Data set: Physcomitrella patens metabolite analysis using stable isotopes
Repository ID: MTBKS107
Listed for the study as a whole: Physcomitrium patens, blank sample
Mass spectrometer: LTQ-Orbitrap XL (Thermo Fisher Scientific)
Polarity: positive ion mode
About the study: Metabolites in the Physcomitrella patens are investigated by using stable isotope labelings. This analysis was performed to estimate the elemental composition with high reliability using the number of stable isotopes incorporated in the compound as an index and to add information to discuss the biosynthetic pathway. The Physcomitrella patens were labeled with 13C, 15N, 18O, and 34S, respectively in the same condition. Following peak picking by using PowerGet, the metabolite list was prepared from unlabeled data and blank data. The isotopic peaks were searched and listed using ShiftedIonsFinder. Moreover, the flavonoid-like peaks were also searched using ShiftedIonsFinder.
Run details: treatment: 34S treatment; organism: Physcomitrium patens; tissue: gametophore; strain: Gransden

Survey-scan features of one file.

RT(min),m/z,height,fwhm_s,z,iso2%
5.38,409.272,1.9e4,22,-,-
5.38,987.642,1.9e4,6,-,-
5.38,578.056,1.9e4,13,-,-
5.38,998.033,1.9e4,6,-,-
5.38,690.660,1.8e4,13,-,-
5.38,188.603,1.8e4,11,-,-
5.38,815.602,1.8e4,11,-,-
5.40,727.645,7.7e4,13,-,-
5.40,1173.442,7.0e4,6,1,70
5.40,895.568,5.3e4,13,-,-
5.40,930.053,4.3e4,9,1,-
5.40,209.105,4.1e4,15,-,-
5.40,966.038,3.7e4,6,-,-
5.40,1052.495,3.7e4,8,-,-
5.40,197.953,3.4e4,13,-,-
5.40,188.613,2.9e4,15,-,-
5.40,578.175,2.9e4,15,-,-
5.40,188.640,2.9e4,17,-,-
5.40,485.871,2.9e4,8,-,-
5.40,803.111,2.7e4,9,-,-
5.40,1014.014,2.6e4,6,-,-
5.40,584.712,2.4e4,8,-,-
5.40,954.508,2.2e4,11,-,-
5.40,578.196,2.1e4,22,-,-
5.40,702.624,2.1e4,13,-,-
5.40,188.651,2.0e4,15,-,-
5.40,189.052,2.0e4,20,-,-
5.43,501.980,1.2e5,9,-,-
5.43,297.036,1.1e5,5,-,-
5.43,707.858,9.5e4,6,-,-
5.43,669.902,9.0e4,5,-,-
5.43,791.820,7.8e4,6,-,-
5.43,336.990,5.8e4,5,-,-
5.43,539.936,4.6e4,7,-,-
5.43,532.703,4.1e4,13,-,-
5.43,309.836,3.3e4,17,-,-
5.43,534.701,2.9e4,13,-,-
5.43,450.739,1.9e4,15,-,-
5.46,176.122,6.6e4,7,-,-
5.46,585.941,5.2e4,7,-,-
5.46,518.970,2.4e4,6,-,-
5.46,354.814,1.7e4,8,-,-
5.49,152.579,7.6e4,10,-,-
5.49,410.986,4.3e4,8,-,-
5.49,358.070,3.3e4,8,-,-
5.49,179.538,2.3e4,8,-,-
5.49,357.062,2.3e4,8,-,-
5.49,177.087,2.2e4,8,-,-
5.49,141.913,2.1e4,6,-,-
5.52,143.573,9.2e4,8,-,-
5.52,373.030,6.1e4,10,-,-
5.52,286.140,5.3e4,11,-,-
5.52,154.134,3.9e4,8,-,-
5.52,184.108,3.2e4,8,-,-
5.52,275.915,2.3e4,8,-,-
5.52,240.866,2.3e4,8,-,-
5.56,241.058,1.0e5,8,-,-
5.56,158.003,8.3e4,16,-,-
5.56,238.092,7.8e4,9,-,-
5.56,186.956,7.5e4,17,-,-
5.56,158.961,5.4e4,16,-,-
5.56,335.074,4.4e4,8,-,-
5.56,204.027,4.1e4,17,-,-
5.56,250.051,4.1e4,9,-,-
5.56,298.009,3.8e4,9,-,-
5.56,201.993,2.5e4,13,-,-
5.56,209.964,2.4e4,9,-,-
5.56,191.954,2.3e4,13,-,-
5.56,279.004,2.2e4,8,-,-
5.56,113.964,2.2e4,13,-,-
5.56,227.035,2.1e4,9,-,-
5.56,199.975,2.0e4,8,-,-
5.59,260.053,8.0e4,9,-,-
5.59,160.576,6.9e4,9,-,-
5.59,204.106,5.2e4,7,-,-
5.59,557.112,3.0e4,10,-,-
5.62,320.145,1.4e5,8,1,-
5.62,142.026,1.0e5,7,-,-
5.62,205.975,7.8e4,8,-,-
5.62,624.198,6.3e4,6,-,-
5.62,265.011,5.8e4,5,-,-
5.62,208.973,5.4e4,7,-,-
5.62,123.079,3.5e4,5,-,-
5.62,536.183,2.5e4,8,-,-
5.62,159.969,1.9e4,13,-,-
5.62,578.137,1.9e4,9,-,-
5.62,204.967,1.8e4,5,-,-
5.62,227.983,1.8e4,16,-,-
5.62,440.116,1.8e4,7,-,-
5.64,319.034,1.0e5,6,-,-
5.64,292.023,9.5e4,6,-,-
5.64,268.102,7.9e4,10,-,-
5.64,280.995,6.9e4,6,-,-
5.64,279.988,6.1e4,8,-,-
5.64,274.080,4.9e4,6,-,-
5.64,651.209,4.5e4,8,-,-
5.64,232.985,4.4e4,8,-,-
5.64,366.036,4.2e4,6,-,-
5.64,321.014,4.1e4,8,-,-
5.64,392.107,2.9e4,6,-,-
5.64,265.613,2.1e4,8,-,-
5.64,297.058,1.9e4,6,-,-
5.64,173.015,1.9e4,9,-,-
5.64,138.512,1.9e4,6,-,-
5.67,427.165,1.4e5,8,1,-
5.67,366.080,1.2e5,8,1,-
5.67,159.025,1.1e5,8,2,-
5.67,475.177,9.8e4,6,-,-
5.67,489.157,9.3e4,6,-,-
5.67,390.000,8.6e4,4,-,-
5.67,567.190,8.0e4,6,-,-
5.67,238.103,7.9e4,8,-,-
5.67,448.166,7.7e4,8,-,-
5.67,462.145,7.5e4,6,-,-
5.67,214.086,4.8e4,6,-,-
5.67,286.113,4.4e4,6,-,-
5.67,188.629,3.4e4,8,-,-
5.67,211.092,3.4e4,6,-,-
5.67,303.070,3.2e4,6,-,-
5.67,163.071,3.1e4,8,-,-
5.67,188.626,3.1e4,8,-,-
5.67,188.635,3.0e4,9,-,-
5.67,134.559,3.0e4,8,-,-
5.67,188.622,3.0e4,9,-,-
5.67,395.059,2.9e4,9,-,-
5.67,188.632,2.8e4,11,-,-
5.67,297.040,2.6e4,8,-,-
5.67,423.101,2.4e4,6,-,-
5.67,188.617,2.4e4,11,-,-
5.67,188.644,2.3e4,9,-,-
5.67,188.611,2.2e4,9,-,-
5.67,188.614,2.1e4,11,-,-
5.67,399.145,1.9e4,6,-,-
5.67,188.651,1.9e4,9,-,-
5.67,197.950,1.8e4,11,-,-
5.67,188.656,1.7e4,9,-,-
5.69,451.123,6.4e4,6,-,-
5.69,332.967,6.4e4,6,-,-
5.69,219.027,5.2e4,9,-,-
5.69,585.172,4.9e4,6,-,-
5.69,583.176,4.9e4,6,-,-
5.69,382.934,4.9e4,5,-,-
5.69,181.071,4.4e4,9,-,-
5.69,298.993,4.1e4,11,-,-
5.69,374.129,3.6e4,9,-,-
5.69,198.097,3.5e4,8,-,-
5.69,461.056,3.3e4,5,-,-
5.69,339.092,3.2e4,8,-,-
5.69,381.079,3.2e4,8,-,-
5.69,284.957,3.0e4,6,-,-
5.69,216.063,3.0e4,6,-,-
5.69,188.067,3.0e4,8,-,-
5.69,277.139,2.8e4,8,-,-
5.69,257.946,2.8e4,6,-,-
5.69,239.935,2.8e4,5,-,-
5.69,197.952,2.7e4,13,-,-
5.69,629.180,2.6e4,6,-,-
5.69,343.123,2.2e4,8,-,-
5.69,299.117,2.2e4,8,-,-
5.69,555.144,2.1e4,6,-,-
5.69,270.967,1.9e4,5,-,-
5.69,489.079,1.7e4,6,-,-
5.69,222.957,1.7e4,9,-,-
5.72,279.047,9.8e4,6,-,-
5.72,261.037,6.4e4,17,-,-
5.72,424.112,5.8e4,8,-,-
5.72,426.108,5.0e4,8,-,-
5.72,453.119,5.0e4,8,-,-
5.72,401.044,4.3e4,6,-,-
5.72,243.026,3.9e4,15,-,-
5.72,357.025,3.1e4,8,-,-
5.72,339.044,2.7e4,8,-,-
5.72,359.021,2.7e4,8,-,-
5.72,455.080,2.4e4,5,-,-
5.72,174.896,2.2e4,8,-,-
5.72,222.029,1.7e4,8,-,-
5.72,278.064,1.7e4,10,-,-
5.75,285.119,9.8e4,7,1,-
5.75,319.069,8.7e4,9,1,83
5.75,336.096,7.8e4,10,1,91
5.75,196.961,5.9e4,16,-,-
5.75,452.107,4.6e4,7,-,-
5.75,454.103,3.8e4,7,-,-
5.75,419.042,3.6e4,7,-,-
5.75,394.075,2.8e4,9,-,-
5.75,172.001,2.0e4,11,-,-
5.78,116.034,8.0e4,12,-,-
5.78,407.106,3.9e4,9,-,-
5.78,119.107,3.4e4,80,-,-
5.78,279.130,3.2e4,9,-,-
5.78,465.139,2.6e4,7,-,-
5.78,330.143,2.3e4,5,-,-
5.78,467.135,2.3e4,7,-,-
5.78,380.986,2.0e4,11,-,-
5.78,147.071,2.0e4,11,-,-
5.78,147.072,2.0e4,12,-,-
5.78,285.941,1.9e4,11,-,-
5.78,147.084,1.9e4,9,-,-
5.78,135.102,1.8e4,62,-,-
5.80,236.972,4.5e4,9,-,-
